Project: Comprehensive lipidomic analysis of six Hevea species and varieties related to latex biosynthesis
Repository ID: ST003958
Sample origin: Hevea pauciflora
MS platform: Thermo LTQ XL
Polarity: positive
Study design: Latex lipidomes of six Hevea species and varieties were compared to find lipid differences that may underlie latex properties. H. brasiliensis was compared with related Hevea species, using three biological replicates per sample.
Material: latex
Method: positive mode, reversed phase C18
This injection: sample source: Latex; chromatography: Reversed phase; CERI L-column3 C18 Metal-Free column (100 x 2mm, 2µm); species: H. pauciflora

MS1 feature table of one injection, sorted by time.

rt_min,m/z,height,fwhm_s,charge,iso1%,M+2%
22.71,666.6,7.4e3,16,-,-,-
22.71,851.6,5.1e3,25,-,-,-
22.71,249.1,4.2e3,119,-,-,-
22.71,349.2,3.9e3,45,-,-,-
22.77,1022.7,4.6e3,16,-,-,-
22.84,762.3,5.7e3,167,1,51,-
22.84,813.2,5.3e3,159,1,63,-
22.84,1229.8,4.6e3,16,1,104,-
22.84,219.2,3.4e3,33,-,-,-
22.91,1224.9,6.0e3,25,1,68,-
22.91,1445.4,4.7e3,25,-,-,-
22.91,790.4,4.7e3,49,-,-,-
22.91,1020.3,3.9e3,25,-,-,-
22.98,281.1,4.0e3,21,-,-,-
22.98,413.4,1.9e3,16,-,-,-
23.05,223.1,6.3e3,188,-,-,-
23.05,728.5,5.1e3,16,-,-,-
23.05,746.3,3.6e3,29,-,-,-
23.05,415.1,3.2e3,94,-,-,-
23.05,487.3,3.1e3,115,-,-,-
23.05,203.1,2.4e3,25,-,-,-
23.12,808.2,7.3e3,107,-,-,-
23.12,359.0,6.6e3,208,-,-,-
23.12,415.0,5.6e3,99,-,-,-
23.12,209.1,4.6e3,179,-,-,-
23.12,927.8,4.0e3,16,-,-,-
23.12,728.7,2.7e3,25,-,-,-
23.12,597.3,2.5e3,45,-,-,-
23.19,639.2,4.8e3,103,-,-,-
23.19,1202.8,3.6e3,17,-,-,-
23.47,333.1,6.0e3,31,-,-,-
23.71,687.2,4.0e3,80,-,-,-
23.78,1075.8,7.6e3,12,-,-,-
23.78,415.0,5.8e3,89,-,-,-
23.78,327.2,2.7e3,36,-,-,-
23.91,698.2,5.3e3,24,-,-,-
23.91,415.1,4.4e3,85,-,-,-
23.98,470.3,7.5e3,16,-,-,-
23.98,488.3,5.7e3,24,-,-,-
23.98,503.1,4.3e3,85,-,-,-
23.98,683.6,4.0e3,24,-,-,-
24.05,1080.3,4.8e3,40,-,-,-
24.12,349.2,4.8e3,28,-,-,-
24.12,809.2,2.8e3,33,-,-,-
24.18,1002.8,6.4e3,16,-,-,-
24.18,1260.6,3.4e3,32,-,-,-
24.25,1028.8,5.6e3,16,-,-,-
24.25,790.4,5.1e3,33,-,-,-
24.25,209.1,4.5e3,89,-,-,-
24.32,813.2,6.3e3,85,-,-,-
24.32,519.2,4.9e3,85,-,-,-
24.32,487.3,3.2e3,33,-,-,-
24.46,676.6,4.1e3,28,-,-,-
24.52,796.6,7.4e3,16,-,-,-
24.52,916.8,7.3e3,24,-,-,-
24.52,429.1,6.6e3,93,-,-,-
24.52,281.1,4.6e3,77,-,-,-
24.59,341.1,7.4e3,76,-,-,-
24.59,639.2,5.6e3,57,-,-,-
24.59,836.3,5.0e3,73,-,-,-
24.59,927.2,5.0e3,85,-,-,-
24.59,219.2,4.7e3,28,-,-,-
24.65,746.4,4.5e3,65,-,-,-
24.65,205.1,3.3e3,40,-,-,-
24.65,489.0,2.5e3,48,-,-,-
24.72,793.2,4.2e3,89,-,-,-
24.72,700.6,3.3e3,29,-,-,-
24.85,737.2,3.7e3,16,-,-,-
24.92,219.2,4.6e3,33,-,-,-
24.92,349.2,4.4e3,20,-,-,-
24.99,331.2,6.1e3,29,-,-,-
24.99,698.2,5.8e3,69,-,-,-
24.99,1079.3,5.1e3,29,-,-,-
25.06,789.2,5.7e3,89,1,59,-
25.06,709.6,4.2e3,24,-,-,-
25.06,1000.6,2.9e3,25,-,-,-
25.80,595.2,7.2e3,28,-,-,-
25.86,698.2,5.1e3,24,-,-,-
25.93,920.8,6.7e3,16,-,-,-
26.13,1079.3,7.0e3,28,-,-,-
26.37,245.9,6.7e3,26,-,-,-
26.50,1066.9,7.3e3,20,-,-,-
26.70,768.7,7.6e3,20,-,-,-
26.97,249.1,7.4e3,108,-,-,-
27.03,341.1,7.3e3,68,-,-,-
27.23,1367.4,7.2e3,16,-,-,-
27.37,523.5,7.2e3,20,-,-,-
27.37,549.5,6.7e3,44,-,-,-
27.37,793.2,4.7e3,28,-,-,-
27.43,415.1,5.5e3,117,-,-,-
27.50,401.1,6.8e3,20,-,-,-
27.57,349.2,7.6e3,229,-,-,-
27.57,839.8,7.3e3,40,-,-,-
27.63,487.3,7.6e3,16,-,-,-
27.63,327.3,6.0e3,117,-,-,-
27.63,1081.3,5.6e3,85,-,-,-
27.63,1012.5,5.1e3,80,-,-,-
27.70,341.1,5.6e3,24,-,-,-
27.90,891.8,5.1e3,28,-,-,-
27.97,864.8,7.6e3,48,1,62,-
27.97,503.1,4.6e3,16,-,-,-
28.04,687.2,5.4e3,60,-,-,-
28.10,962.9,5.9e3,24,-,-,-
28.17,790.2,5.7e3,157,-,-,-
28.17,813.2,5.2e3,36,-,-,-
28.24,519.1,7.0e3,68,-,-,-
28.24,401.1,5.4e3,32,-,-,-
28.24,219.2,5.2e3,81,-,-,-
28.31,281.1,6.0e3,32,-,-,-
28.31,503.1,4.4e3,56,-,-,-
28.31,836.3,3.3e3,24,-,-,-
28.37,503.1,7.3e3,40,-,-,-
28.37,892.8,5.6e3,32,1,53,-
28.37,532.4,5.3e3,109,-,-,-
28.44,789.2,7.6e3,161,-,-,-
28.44,249.1,5.5e3,28,-,-,-
28.44,993.4,4.3e3,32,-,-,-
28.51,401.1,4.9e3,53,-,-,-
28.57,295.1,4.4e3,44,-,-,-
28.64,894.8,6.9e3,28,-,-,-
28.64,281.1,6.9e3,53,-,-,-
28.64,975.3,6.5e3,178,-,-,-
28.64,596.2,5.6e3,77,-,-,-
28.71,793.2,5.8e3,97,-,-,-
28.71,225.0,4.6e3,93,-,-,-
28.84,209.1,6.4e3,190,-,-,-
28.84,1234.9,6.0e3,16,-,-,-
28.84,369.1,5.2e3,57,-,-,-
28.91,962.9,7.5e3,36,-,-,-
28.91,487.3,4.7e3,24,-,-,-
28.91,1031.5,4.5e3,73,-,-,-
28.98,221.1,7.1e3,109,-,-,-
28.98,297.1,4.2e3,61,-,-,-
28.98,239.2,2.8e3,20,-,-,-
29.04,763.4,7.2e3,126,-,-,-
29.04,1349.4,5.1e3,24,-,-,-
29.04,597.3,4.7e3,49,-,-,-
29.04,355.3,3.8e3,53,-,-,-
29.04,283.3,3.4e3,45,-,-,-
29.11,1382.9,6.4e3,20,-,-,-
29.11,1045.3,4.8e3,33,-,-,-
29.18,809.2,5.6e3,65,-,-,-
29.18,1096.3,5.4e3,141,-,-,-
29.25,951.9,4.9e3,24,-,-,-
29.32,281.1,6.3e3,44,-,-,-
29.38,964.9,7.1e3,36,-,-,-
29.38,746.3,5.4e3,177,-,-,-
29.38,401.1,4.3e3,40,-,-,-
29.45,1260.6,5.7e3,77,-,-,-
29.52,503.1,6.5e3,109,-,-,-
29.65,1573.0,4.8e3,32,1,124,-
29.65,993.4,4.4e3,48,-,-,-
29.72,793.2,5.7e3,85,-,-,-
29.72,597.3,4.9e3,87,-,-,-
29.72,790.4,4.0e3,32,-,-,-
29.85,503.1,6.0e3,68,-,-,-
29.92,1237.1,5.0e3,24,-,-,-
29.98,1081.3,7.4e3,32,-,-,-
30.05,885.3,7.0e3,198,-,-,-
30.05,1569.4,6.0e3,16,-,-,-
30.12,249.1,5.1e3,48,-,-,-
30.19,468.8,4.0e3,49,-,-,-
30.26,299.1,5.1e3,120,-,-,-
30.26,219.2,4.6e3,85,-,-,-
30.32,532.4,5.5e3,71,-,-,-
30.32,221.1,3.5e3,28,-,-,-
30.39,1260.5,4.8e3,16,-,-,-
30.46,281.1,4.5e3,67,-,-,-
30.46,925.4,3.2e3,25,-,-,-
30.53,639.2,5.6e3,75,-,-,-
30.53,249.1,5.0e3,29,-,-,-
30.60,341.1,7.5e3,37,-,-,-
30.60,790.4,6.5e3,50,-,-,-
30.60,519.1,5.7e3,84,-,-,-
30.60,225.0,3.7e3,32,-,-,-
30.66,783.4,4.8e3,44,-,-,-
30.66,1260.6,3.9e3,28,-,-,-
30.66,281.1,3.7e3,48,-,-,-
30.73,415.1,5.3e3,236,-,-,-
30.80,737.2,4.1e3,22,-,-,-
30.80,993.4,2.5e3,30,-,-,-
30.87,905.2,5.1e3,46,-,-,-
30.87,430.1,2.0e3,22,-,-,-
30.92,221.1,2.8e3,18,-,-,-
30.92,921.2,2.7e3,23,-,-,-
31.00,721.6,3.4e3,24,-,-,-
31.03,813.2,7.2e3,46,1,60,-
31.03,767.3,7.0e3,43,-,-,-
31.26,791.4,2.9e3,16,-,-,-
31.26,242.9,2.8e3,13,-,-,-
31.26,216.9,2.1e3,19,-,-,-
31.27,227.0,7.6e3,24,-,-,-
31.29,520.2,3.3e3,25,-,-,-
31.35,768.3,2.4e3,28,-,-,-
31.38,790.4,3.6e3,19,-,-,-
31.38,219.2,3.4e3,23,-,-,-
31.38,1003.3,2.4e3,6,-,-,-
31.42,595.2,2.5e3,6,-,-,-
31.45,519.2,7.2e3,18,-,-,-
31.47,363.9,2.9e3,7,-,-,-
31.51,341.1,5.6e3,20,-,-,-
31.52,223.1,3.2e3,15,-,-,-
31.55,355.1,7.1e3,59,-,-,-
31.57,429.1,4.8e3,15,-,-,-
31.61,1106.7,3.7e3,72,-,-,-
31.64,519.2,6.2e3,15,-,-,-
31.66,468.8,6.8e3,6,-,-,-
31.66,762.3,2.5e3,6,-,-,-
31.68,281.1,2.7e3,8,-,-,-
31.69,401.1,4.3e3,10,-,-,-
31.72,503.1,4.0e3,12,-,-,-
31.77,790.4,2.3e3,11,-,-,-
31.77,225.0,1.9e3,5,-,-,-
31.78,767.3,2.3e3,6,-,-,-
31.82,1010.5,2.9e3,6,-,-,-
31.86,219.2,2.8e3,6,-,-,-
31.89,281.1,3.6e3,22,-,-,-
31.90,227.0,3.0e3,15,-,-,-
31.90,281.1,2.9e3,23,-,-,-
31.92,415.1,2.7e3,11,-,-,-
31.96,341.1,4.7e3,9,-,-,-
31.97,359.0,4.7e3,46,-,-,-
31.97,225.1,1.8e3,8,-,-,-
32.06,341.1,4.7e3,17,-,-,-
32.09,223.1,2.1e3,6,-,-,-
32.12,401.0,2.8e3,9,-,-,-
32.13,429.1,5.1e3,23,-,-,-
32.14,225.0,2.0e3,6,-,-,-
32.21,221.0,3.2e3,10,-,-,-
32.25,281.1,2.9e3,8,-,-,-
32.26,415.1,2.8e3,4,-,-,-
32.27,203.1,2.1e3,7,-,-,-
32.28,341.1,6.0e3,10,-,-,-
32.28,223.1,2.7e3,10,-,-,-
32.31,415.0,5.5e3,60,-,-,-
32.34,221.0,2.4e3,7,-,-,-
32.37,209.1,1.9e3,6,-,-,-
32.41,219.2,2.9e3,22,-,-,-
32.47,281.1,2.5e3,18,-,-,-
32.48,299.1,5.2e3,38,-,-,-
32.49,503.1,3.6e3,34,-,-,-
32.49,1146.6,2.6e3,16,-,-,-
32.49,401.1,2.5e3,6,-,-,-
32.53,341.1,4.4e3,8,-,-,-
32.54,355.1,6.3e3,8,-,-,-
32.56,341.1,4.1e3,7,-,-,-
32.57,288.9,2.9e3,32,-,-,-
32.59,221.0,3.3e3,15,-,-,-
32.61,350.9,2.4e3,7,-,-,-
32.62,281.1,3.7e3,33,-,-,-
32.63,418.8,1.4e3,3,-,-,-
32.67,359.0,3.1e3,6,-,-,-
32.71,355.1,6.0e3,8,-,-,-
32.71,341.1,4.4e3,6,-,-,-
32.73,1106.6,3.7e3,57,-,-,-
32.76,1163.7,2.1e3,7,-,-,-
32.82,223.1,1.8e3,6,-,-,-
32.83,415.0,5.6e3,10,-,-,-
32.83,341.1,4.3e3,6,-,-,-
32.88,503.1,3.0e3,47,-,-,-
32.92,221.1,3.6e3,19,-,-,-
32.94,223.0,2.9e3,10,-,-,-
32.98,341.1,4.0e3,3,-,-,-
33.03,221.1,3.0e3,6,-,-,-
33.05,219.2,2.2e3,11,-,-,-
33.08,281.1,3.8e3,23,-,-,-
33.08,1146.6,2.8e3,46,-,-,-
33.11,282.9,3.9e3,57,-,-,-
33.11,221.1,3.4e3,6,-,-,-
33.11,288.8,1.9e3,6,-,-,-
33.12,341.1,4.0e3,6,-,-,-
33.13,221.0,2.8e3,11,-,-,-
33.13,1306.2,2.0e3,7,-,-,-
33.14,350.9,3.0e3,26,-,-,-
33.18,341.1,3.5e3,3,-,-,-
33.23,341.1,3.5e3,3,-,-,-
33.26,429.1,4.1e3,23,-,-,-
33.26,223.1,2.1e3,6,-,-,-
33.27,359.0,4.6e3,40,-,-,-
33.32,415.0,5.9e3,30,-,-,-
33.37,281.1,3.7e3,61,-,-,-
33.38,341.1,4.2e3,10,-,-,-
33.41,255.9,4.1e3,24,-,-,-
33.45,415.1,4.2e3,6,-,-,-
33.45,221.1,3.1e3,10,-,-,-
33.45,219.2,1.9e3,8,-,-,-
33.49,401.1,1.9e3,8,-,-,-
33.52,503.1,3.7e3,8,-,-,-
33.55,234.4,1.4e3,7,-,-,-
33.58,355.1,7.0e3,53,-,-,-
33.58,341.1,4.5e3,9,-,-,-
33.61,221.1,4.1e3,6,-,-,-
33.61,1146.6,2.9e3,35,-,-,-
33.62,341.1,3.8e3,6,-,-,-
33.69,341.1,4.4e3,15,-,-,-
33.71,221.0,2.4e3,8,-,-,-
33.73,1106.7,3.1e3,10,-,-,-
33.75,223.0,2.2e3,8,-,-,-
33.82,1163.6,1.8e3,8,-,-,-
33.84,350.9,2.2e3,6,-,-,-
33.87,282.9,3.7e3,18,-,-,-
33.92,341.1,3.1e3,6,-,-,-
34.01,221.1,4.2e3,24,-,-,-
34.02,281.0,4.3e3,10,-,-,-
34.05,503.1,2.7e3,8,-,-,-
34.08,1106.7,3.5e3,34,-,-,-
34.08,225.0,2.1e3,3,-,-,-
34.10,299.1,6.4e3,21,-,-,-
34.16,355.1,6.5e3,27,-,-,-
34.16,341.1,3.6e3,6,-,-,-
34.16,401.1,1.9e3,8,-,-,-
34.19,281.1,4.5e3,10,-,-,-
34.19,1146.6,2.6e3,11,-,-,-
34.23,341.1,3.3e3,5,-,-,-
34.23,209.0,1.6e3,6,-,-,-
34.27,281.1,2.2e3,5,-,-,-
34.30,1129.9,5.2e3,31,-,-,-
34.32,341.1,4.2e3,14,-,-,-
34.35,415.0,5.8e3,57,-,-,-
34.41,1303.2,2.1e3,7,-,-,-
34.45,503.1,3.1e3,20,-,-,-
34.46,214.2,1.5e3,6,-,-,-
34.54,341.1,3.7e3,8,-,-,-
34.56,503.1,2.4e3,7,-,-,-
34.61,221.1,2.9e3,6,-,-,-
34.74,341.1,3.4e3,13,-,-,-
34.75,217.0,1.4e3,8,-,-,-
34.76,1106.6,3.7e3,28,-,-,-
34.88,299.1,4.9e3,9,-,-,-
34.91,213.3,1.4e3,6,-,-,-
34.92,1163.7,2.0e3,4,-,-,-
